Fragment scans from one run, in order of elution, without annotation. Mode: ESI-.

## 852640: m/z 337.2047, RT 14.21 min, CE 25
Product m/z = 183.0117,290.9851,337.2024,254.9875,216.9896,278.9852,256.9841,116.9959,316.9840,166.9950,268.9858,296.9954,252.9841,320.9795,266.9859,212.9819,216.9747,146.8656,318.9845,178.9923,240.9935,184.9826,276.9920,236.9947,280.9906,248.9893,226.9912,204.9903
int = 100,28,27,25,21,20,15,13,13,11,11,11,11,10,10,10,9,9,9,8,8,8,8,7,7,7,7,7

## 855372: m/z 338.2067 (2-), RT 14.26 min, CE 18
Product m/z = 340.2018,183.0105,340.9876,216.9903,318.9821,278.9869,341.1993,254.9824,298.9947,236.9945,290.9856,184.0161,170.9886,300.9903,341.1660,146.8680,338.2084,250.9925,197.0268,320.9712,259.0036,288.9866,228.9892,224.9907,212.9754,116.9971,234.9996,260.9921
int = 100,86,71,53,45,40,37,37,36,36,23,21,19,18,17,17,16,16,15,15,15,15,14,14,13,13,12,12

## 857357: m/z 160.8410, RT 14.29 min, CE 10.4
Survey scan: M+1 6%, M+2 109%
Product m/z = 160.8426,114.9997,127.8749,118.0319,115.0254
int = 100,37,28,16,4

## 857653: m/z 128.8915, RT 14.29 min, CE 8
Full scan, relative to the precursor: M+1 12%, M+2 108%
Product m/z = 128.8914,100.9326
int = 100,11

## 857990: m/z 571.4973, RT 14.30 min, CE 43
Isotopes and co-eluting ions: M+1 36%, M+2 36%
Product m/z = 144.8687,265.0062,173.0802,130.0191,216.9865,123.0056,494.9935,188.9866,199.0003,150.9274,441.9769,552.9512,164.8336,164.9953,445.9730,306.9973,125.0934,162.1091,342.9651,139.1748,194.9826,304.9826,421.9776,414.9731,499.9768,280.9812,255.2176,254.9893
int = 100,90,81,77,75,71,69,68,66,63,61,60,59,59,58,58,56,56,56,56,55,55,54,53,50,50,48,48

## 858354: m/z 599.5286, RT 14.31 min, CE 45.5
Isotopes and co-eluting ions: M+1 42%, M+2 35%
Product m/z = 125.0971,376.9765,316.9870,153.0280,322.9980,130.8903,145.0495,343.9802,348.9960,254.9803,121.0100,212.9973,164.8067,400.9991,144.8679,221.1147,155.0064,412.9777,301.9850,313.8507,470.9799,142.9959,255.2243,396.9683,387.9834,128.9904,269.0221,240.9863
int = 100,82,65,63,57,56,55,48,45,45,43,43,41,41,40,40,39,39,39,38,38,38,38,38,37,37,36,36

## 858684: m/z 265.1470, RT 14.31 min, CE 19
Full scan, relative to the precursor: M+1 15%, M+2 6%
Product m/z = 265.1471,147.0084,216.9884,150.8567,135.0451,178.9891,247.0185,112.9847,214.9881,229.9756,244.9847,205.0001,238.9948,207.0020,118.9946,188.9905,196.9911,116.9962,121.0284,153.0877,197.9842,182.9883,194.9735,146.8639,246.9892,216.9666,154.9892,148.8655
int = 100,20,16,16,15,14,12,11,10,10,10,9,9,9,8,8,8,8,8,8,7,7,7,7,7,7,7,7

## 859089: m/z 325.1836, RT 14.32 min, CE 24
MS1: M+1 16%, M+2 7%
Product m/z = 325.1833,183.0108,304.9840,184.0167,238.0485,306.9829,197.0278,284.9937,305.9875,242.9856,150.8599,306.0049,265.1473,265.9936,287.0125,195.9862,277.0079,264.9831,137.1174,216.9918,278.9805,185.0100,170.0022,204.9977,196.9917,198.0376,200.9980,210.9872
int = 100,59,22,21,16,12,11,10,9,8,7,7,7,7,7,6,6,6,6,6,6,6,6,6,5,5,4,4

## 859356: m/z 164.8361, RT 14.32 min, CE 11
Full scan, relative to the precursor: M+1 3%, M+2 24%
Product m/z = 164.8366,116.9949,114.9992,148.9796,114.9806,120.9403
int = 100,69,33,22,20,4

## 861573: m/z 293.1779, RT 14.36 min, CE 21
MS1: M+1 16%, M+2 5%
Product m/z = 293.1781,254.9858,266.9828,248.9954,130.9895,116.9951,276.9908,183.0106,167.0194,256.9869,108.9924,216.9902,242.9846,142.9919,244.9771,208.9867,140.9941,248.0102,228.9841,244.9604,226.9928,254.0396,191.0308,192.1070,186.9959,117.0103,268.9952,246.9989
int = 100,30,21,19,19,18,16,16,16,14,13,13,12,12,11,11,11,11,10,10,10,9,9,9,9,9,9,9

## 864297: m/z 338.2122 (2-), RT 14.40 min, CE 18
Product m/z = 183.0117,340.1998,340.9847,318.9886,278.9860,298.9937,236.9943,216.9897,254.9840,116.9952,320.9855,280.9815,338.2074,240.9856,300.9901,290.9878,341.1990,270.9976,341.1715,146.8633,184.0148,204.9865,257.0073,158.9866,262.9740,341.0396,260.9792,226.0683
int = 100,99,83,53,52,46,44,38,35,34,31,28,28,26,26,21,21,19,19,19,18,16,15,14,14,14,13,13

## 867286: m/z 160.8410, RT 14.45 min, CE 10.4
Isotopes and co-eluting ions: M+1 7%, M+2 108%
Product m/z = 160.8378,142.9902,127.8721,124.8855,102.9870,104.0320,114.9993,143.0346
int = 100,55,17,16,12,11,10,4

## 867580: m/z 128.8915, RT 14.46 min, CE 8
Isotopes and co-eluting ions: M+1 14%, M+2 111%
Product m/z = 128.8912,100.9325
int = 100,23

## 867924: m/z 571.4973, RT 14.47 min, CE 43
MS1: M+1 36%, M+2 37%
Product m/z = 148.8567,395.9761,127.0431,276.9911,320.9789,376.9791,178.9912,414.9937,186.9950,421.9905,390.9801,364.9657,323.0055,343.9922,286.9774,194.9868,241.9826,144.8684,342.9783,358.9723,166.8334,349.9849,375.0123,296.9999,412.8829,350.9815,309.9974,464.9866
int = 100,96,94,94,92,86,85,81,80,80,80,79,70,69,69,67,67,66,66,66,65,65,64,62,59,58,57,57

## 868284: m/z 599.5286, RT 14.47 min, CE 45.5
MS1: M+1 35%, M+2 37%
Product m/z = 192.9858,376.9793,374.9886,103.0386,412.9858,254.7679,396.9956,462.9814,316.7069,352.9780,204.9883,162.8380,340.9829,287.0064,377.1007,362.9886,221.1167,420.9902,339.9762,114.9190,378.9769,359.9819,135.0093,144.8719,338.9826,403.9987,289.9576,143.1021
int = 100,83,69,68,67,65,62,61,60,59,59,54,50,49,47,46,45,44,43,42,41,41,40,40,39,38,38,38

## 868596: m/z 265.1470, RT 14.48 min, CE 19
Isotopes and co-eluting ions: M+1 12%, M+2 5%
Product m/z = 265.1476,147.0028,216.9847,178.9947,246.9812,244.9804,152.8857,107.0438,247.0403,116.9945,202.9934,160.9988,205.0115,226.9957,146.8453,203.0136,146.8681,180.9860,170.9788,148.8637,121.0284,171.9999,240.9865,148.9881,214.9870,182.9744,179.0322,150.8750
int = 100,19,19,18,17,17,16,14,11,11,9,9,9,9,9,9,9,9,8,8,7,7,7,7,7,7,6,6

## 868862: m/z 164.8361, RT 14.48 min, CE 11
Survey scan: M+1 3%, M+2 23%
Product m/z = 164.8356,108.0149,129.8644,126.9997,144.9896,136.0518,122.9357,116.9929,123.0408,130.9259,123.0062
int = 100,33,28,22,19,16,15,15,15,7,7

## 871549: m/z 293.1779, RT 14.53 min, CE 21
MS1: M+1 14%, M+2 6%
Product m/z = 293.1780,228.9889,254.9876,272.9951,255.0014,226.9915,136.0872,248.9951,193.1595,246.9989,244.9860,185.9913,266.9818,135.9906,184.9847,216.9885,252.9913,169.0038,188.9955,215.9952,236.0986,274.9951,180.9882,192.1137,186.9996,234.9899,230.9842,214.9906
int = 100,25,25,22,17,17,15,15,15,14,13,13,13,12,12,11,11,11,11,11,11,10,10,10,10,10,9,9

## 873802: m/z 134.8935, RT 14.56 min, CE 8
Product m/z = 134.8948,100.9285,100.1087
int = 100,6,2

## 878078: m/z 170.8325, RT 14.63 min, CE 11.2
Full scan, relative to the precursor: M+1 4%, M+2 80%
Product m/z = 104.9958,170.8326,120.9905,132.9856,133.8915,103.0156,145.0240,103.0000,152.9952,142.9921,128.8799,131.0814,101.0064,110.9697,132.1439,150.9978,135.8724,126.9999,116.9831,121.1165,153.0229
int = 100,42,28,24,23,22,19,16,14,13,11,11,9,7,7,6,6,5,4,2,1

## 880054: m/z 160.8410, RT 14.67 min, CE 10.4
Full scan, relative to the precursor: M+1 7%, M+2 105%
Product m/z = 160.8418,115.0011,121.0015
int = 100,19,11

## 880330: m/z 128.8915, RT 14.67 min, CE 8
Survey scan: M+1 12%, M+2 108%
Product m/z = 128.8915,100.9213,113.0214
int = 100,34,30

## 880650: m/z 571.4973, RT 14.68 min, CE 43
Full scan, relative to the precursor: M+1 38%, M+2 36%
Product m/z = 146.8681,221.1167,180.9925,273.0178,335.9795,318.9804,306.9956,200.0052,339.0243,114.9176,137.0237,305.9889,163.8389,351.0091,328.9827,340.9564,148.8648,314.9809,175.0181,474.9623,265.1805,514.9503,325.0276,377.9893,291.9815,229.0093,221.9717,216.9805
int = 100,77,72,69,59,58,56,55,55,54,51,50,50,49,48,48,47,47,47,45,45,44,44,44,43,43,41,41

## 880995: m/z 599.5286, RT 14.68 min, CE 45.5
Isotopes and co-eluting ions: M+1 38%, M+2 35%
Product m/z = 412.9771,125.0953,396.9866,125.0802,391.9789,280.9804,306.9948,186.1105,354.9815,248.9973,376.9814,342.9839,326.9857,428.9765,160.8391,346.9901,263.0151,443.0020,431.9981,282.9981,334.9342,146.9839,270.9901,152.8782,135.0093,187.1003,520.0251,380.9798
int = 100,80,79,69,56,55,50,50,50,48,47,47,47,47,45,40,39,38,38,37,37,36,36,36,36,35,34,34

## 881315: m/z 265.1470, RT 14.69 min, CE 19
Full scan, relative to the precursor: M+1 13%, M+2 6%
Product m/z = 265.1470,148.8631,216.9870,185.8733,248.9899,178.9928,119.0116,240.9542,187.8712,146.8649,147.0066,246.9956,179.0347,165.0884,129.9990,211.9910,132.9905,247.0183,152.8851,123.0054,197.0007,160.0166,226.9903,205.8302,240.9867,217.9949,228.9884,179.9922
int = 100,29,19,18,13,11,11,9,9,9,9,9,8,8,8,7,7,7,7,6,6,6,6,6,6,5,5,5

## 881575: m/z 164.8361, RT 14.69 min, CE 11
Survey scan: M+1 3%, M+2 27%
Product m/z = 116.9935,115.0008,107.0464,120.9096,120.9403,146.9887
int = 100,45,45,38,26,25

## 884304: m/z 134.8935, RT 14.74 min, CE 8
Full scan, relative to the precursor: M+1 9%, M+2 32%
Product m/z = 134.8932,106.9797,100.9291,101.9215,115.0003,101.0971,102.9364
int = 100,18,11,6,4,2,1

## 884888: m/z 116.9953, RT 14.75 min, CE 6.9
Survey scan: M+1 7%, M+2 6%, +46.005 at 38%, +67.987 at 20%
Product m/z = 116.9945,101.9254
int = 100,6

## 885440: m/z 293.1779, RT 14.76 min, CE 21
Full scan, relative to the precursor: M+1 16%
Product m/z = 293.1779,228.9875,216.9883,193.1588,254.9828,279.9780,178.9880,180.9877,262.9923,192.1188,274.9877,227.0083,249.1879,266.9764,173.0013,266.9904,230.9777,252.9911,226.9926,218.9836,204.9929,256.9834,264.9802,248.9402,148.9970,253.9888,167.1438,158.9987
int = 100,19,18,17,17,14,11,11,9,9,9,8,8,8,8,7,7,7,7,7,7,7,7,7,6,6,6,6

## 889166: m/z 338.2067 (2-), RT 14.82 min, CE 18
Product m/z = 340.2039,183.0114,340.9840,278.9843,254.9823,318.9915,341.1926,216.9869,298.9938,146.8676,320.9754,236.9926,116.9949,290.9852,214.9932,300.9926,320.9955,184.0184,280.9971,338.2044,318.9514,130.9747,222.9949,275.0123,255.0076,257.0007,202.9914,252.9877
int = 100,93,71,58,38,37,37,32,32,27,27,25,23,22,19,18,18,16,16,16,15,15,12,12,12,11,11,11

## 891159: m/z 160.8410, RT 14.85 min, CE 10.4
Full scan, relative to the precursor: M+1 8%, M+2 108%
Product m/z = 160.8408,119.0142,142.9915,119.0332,140.9932,118.0249,143.0223
int = 100,18,18,11,10,9,9

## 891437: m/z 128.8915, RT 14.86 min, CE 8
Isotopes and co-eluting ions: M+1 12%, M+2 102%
Product m/z = 128.8911,129.0097,128.8623
int = 100,14,9

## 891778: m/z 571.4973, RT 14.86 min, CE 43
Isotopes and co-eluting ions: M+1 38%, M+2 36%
Product m/z = 146.8656,114.9193,352.9804,216.9889,212.9916,180.9910,358.9855,144.8692,344.9799,354.9985,159.8431,302.9729,306.9987,390.9857,391.9851,464.9363,340.1978,172.9977,281.0002,445.9822,532.9871,178.0156,383.9411,180.9739,309.9829,293.2100,268.1512,233.0159
int = 100,74,71,67,65,64,63,61,60,59,58,55,53,53,53,53,52,51,51,51,50,50,48,47,47,47,45,45

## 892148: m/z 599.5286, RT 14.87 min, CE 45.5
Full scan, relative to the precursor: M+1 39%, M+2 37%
Product m/z = 376.9805,520.9805,258.7624,146.8672,254.7668,396.9949,428.9717,365.0013,187.1009,295.0376,125.0960,221.1179,500.9600,192.8105,299.0008,402.9818,338.9843,386.9891,332.9960,378.9635,330.9952,471.9773,148.8616,352.9871,112.9028,222.9792,415.0021,416.9938
int = 100,98,97,90,81,71,62,59,58,57,57,56,55,55,54,53,53,53,53,52,51,48,48,48,47,47,47,46

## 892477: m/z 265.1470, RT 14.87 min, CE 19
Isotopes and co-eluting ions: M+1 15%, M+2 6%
Product m/z = 265.1462,147.0084,216.9867,218.9907,228.9888,178.9864,176.8844,221.0643,116.9945,244.9875,159.0074,248.9830,148.8621,246.9797,182.9818,150.8514,152.0381,247.0147,156.9630,166.0111,146.8655,131.0116,164.9960,136.9995,173.0015,185.0193,119.9658,216.0355
int = 100,19,18,11,10,10,9,9,8,8,8,8,7,7,6,6,6,6,6,6,5,5,5,5,5,4,4,4

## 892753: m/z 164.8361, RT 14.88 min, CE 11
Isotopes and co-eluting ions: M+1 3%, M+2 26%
Product m/z = 164.8382,122.8859,122.8725,122.9320,129.8683,116.9831,117.9984,122.9664
int = 100,77,73,37,29,28,17,14

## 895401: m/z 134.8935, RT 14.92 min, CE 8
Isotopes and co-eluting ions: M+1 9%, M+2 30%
Product m/z = 134.8927,100.9257,116.8841,107.0104,116.9915,101.9250
int = 100,34,7,5,5,4

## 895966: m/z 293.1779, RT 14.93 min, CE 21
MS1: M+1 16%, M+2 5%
Product m/z = 293.1781,228.9894,254.9851,178.9931,256.9810,252.9915,266.9842,230.9861,206.9850,216.9878,184.9878,233.0848,130.9952,248.9978,272.9845,193.1593,276.9897,164.9967,183.0076,234.9849,168.9869,244.9839,233.0162,215.9702,179.9993,231.0051,265.9986,251.9692
int = 100,34,31,22,22,19,18,17,16,15,13,12,11,11,11,11,10,10,10,10,9,9,9,9,8,8,8,8

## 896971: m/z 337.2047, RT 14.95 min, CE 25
Product m/z = 183.0109,278.9862,337.2018,119.0492,290.9845,216.9879,266.9835,318.9796,300.9898,116.9935,254.9851,202.9913,296.9952,256.9820,130.9930,184.0184,146.8685,240.9896,204.9892,226.0685,320.9914,288.9899,184.9842,232.9799,188.9939,198.0340,298.9752,170.9907
int = 100,30,28,25,19,18,17,16,16,14,13,13,12,12,12,11,11,11,11,10,10,9,9,9,9,8,8,8

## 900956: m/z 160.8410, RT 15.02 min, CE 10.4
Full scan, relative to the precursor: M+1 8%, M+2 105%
Product m/z = 160.8408,118.0321,127.8721,129.8618,140.9890
int = 100,39,32,14,8

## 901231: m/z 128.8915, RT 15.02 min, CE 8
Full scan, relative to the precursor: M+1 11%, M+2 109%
Product m/z = 128.8913,102.9992
int = 100,33

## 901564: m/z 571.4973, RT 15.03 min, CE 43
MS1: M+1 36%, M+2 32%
Product m/z = 146.8656,356.9913,426.9828,396.9827,300.9940,125.0945,178.9868,130.8901,291.9900,151.9742,340.9514,373.9124,128.9971,376.9783,362.9884,390.9773,241.2160,326.9460,322.9850,142.9937,416.9977,272.9664,364.9823,188.9917,192.9888,307.0294,330.9918,101.0726
int = 100,94,93,88,82,82,80,75,73,72,69,69,68,67,66,65,64,64,63,62,60,60,60,59,59,57,56,56

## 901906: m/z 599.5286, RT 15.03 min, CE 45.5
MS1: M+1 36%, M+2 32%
Product m/z = 376.9844,144.8685,390.9825,216.9889,154.8897,368.9926,316.9842,260.9959,326.9792,450.9780,542.9952,303.9921,125.0979,456.9890,378.9971,146.9878,443.0094,114.9172,182.0146,123.0404,366.9460,380.9888,396.9626,520.9854,227.0323,292.9958,148.9924,322.9608
int = 100,88,73,68,65,60,58,55,54,51,50,50,49,48,48,48,47,46,46,45,44,44,43,43,42,42,41,41

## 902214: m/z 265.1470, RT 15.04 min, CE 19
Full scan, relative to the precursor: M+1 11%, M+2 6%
Product m/z = 265.1469,244.9842,116.9962,216.9883,246.9972,140.9975,150.8578,226.9950,178.9927,121.0267,249.0008,162.9970,112.9882,203.0060,128.9948,148.8606,152.8833,132.9912,221.0804,151.0405,179.0674,107.0452,152.8475,247.0198,121.9967,210.8571,227.0061,111.0060
int = 100,30,26,23,18,14,13,12,12,11,11,11,10,9,9,9,8,8,7,7,7,7,7,7,7,7,7,7

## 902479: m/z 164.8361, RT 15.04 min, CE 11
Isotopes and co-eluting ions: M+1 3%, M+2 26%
Product m/z = 116.9965,164.8343,117.9984,116.0002,148.0418,131.8599,129.8722,124.0157,132.8694,114.9965
int = 100,57,27,26,19,19,16,14,8,6

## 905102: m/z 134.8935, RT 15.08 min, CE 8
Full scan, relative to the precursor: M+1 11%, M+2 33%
Product m/z = 134.8938,101.9196,117.0019,100.0835,101.9848
int = 100,18,3,3,1

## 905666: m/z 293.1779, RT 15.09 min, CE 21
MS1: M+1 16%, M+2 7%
Product m/z = 293.1778,228.9879,193.1586,254.9833,116.9955,273.0008,248.9935,266.9836,183.0112,226.9923,142.9936,178.9892,206.9807,232.9959,276.9851,212.9984,244.9785,176.9929,256.9858,171.0238,274.9915,216.9895,193.0041,235.0014,125.0054,190.9900,222.9866,186.0059
int = 100,35,31,30,23,22,19,16,15,15,14,14,13,12,12,12,12,12,11,11,10,10,9,9,9,9,9,9

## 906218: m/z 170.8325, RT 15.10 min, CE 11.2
Product m/z = 104.9939,120.9911,107.0316,152.9930,170.8318,128.9573,143.9984,126.8819,103.0000,103.0146,130.0151,128.9928,112.0064,153.0144,133.8909,142.9889,134.9728
int = 100,53,32,27,26,24,21,19,15,15,13,12,11,7,7,7,3

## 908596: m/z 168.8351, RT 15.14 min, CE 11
Product m/z = 104.9957,120.9881,142.9920,125.0249,168.8339,133.8987,125.0139,128.9895,123.8721,123.0015,112.9986,150.9966,148.9732,110.9754,109.0006,144.0079,121.0130
int = 100,57,23,23,20,18,17,15,14,13,12,10,10,6,5,4,3

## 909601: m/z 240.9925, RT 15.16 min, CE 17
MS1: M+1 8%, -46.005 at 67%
Product m/z = 130.8882,154.9885,240.9904,146.8659,222.9930,220.9835,156.9890,204.9935,140.9955,154.8983,194.9845,192.9894,182.9867,216.9881,202.9886,200.9800,144.9691,128.9987,104.9950,152.9903,132.9864,144.9868,144.8694,130.9926,198.9860,137.0008,200.9956,132.8852
int = 100,83,74,49,47,44,42,37,34,33,33,31,28,25,25,24,24,24,23,22,21,20,20,19,19,19,19,19

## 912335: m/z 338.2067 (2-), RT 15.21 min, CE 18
Product m/z = 340.2010,183.0121,340.9838,298.9956,318.9802,278.9857,254.9868,216.9892,184.0175,341.1950,290.9835,338.2068,320.9847,300.9911,236.9831,252.9911,208.9807,146.8663,279.0097,258.9942,162.8396,280.9871,272.9948,258.9774,173.0033,248.9909,240.9885,198.0353
int = 100,91,65,56,55,44,40,34,32,31,31,26,24,22,22,20,20,18,17,17,14,14,14,14,12,12,11,11

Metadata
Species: Homo sapiens
MS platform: Agilent 6550 QTOF
Study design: Case-control metabolomics of follicular fluid from women undergoing IVF, comparing women with unexplained infertility to controls whose male partners had abnormal semen parameters. Samples were analysed by HILIC and reversed-phase LC-MS/MS in positive and negative modes.
Material: follicular fluid
Clinical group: unexplained infertility
Method: RPLC negative mode
Sample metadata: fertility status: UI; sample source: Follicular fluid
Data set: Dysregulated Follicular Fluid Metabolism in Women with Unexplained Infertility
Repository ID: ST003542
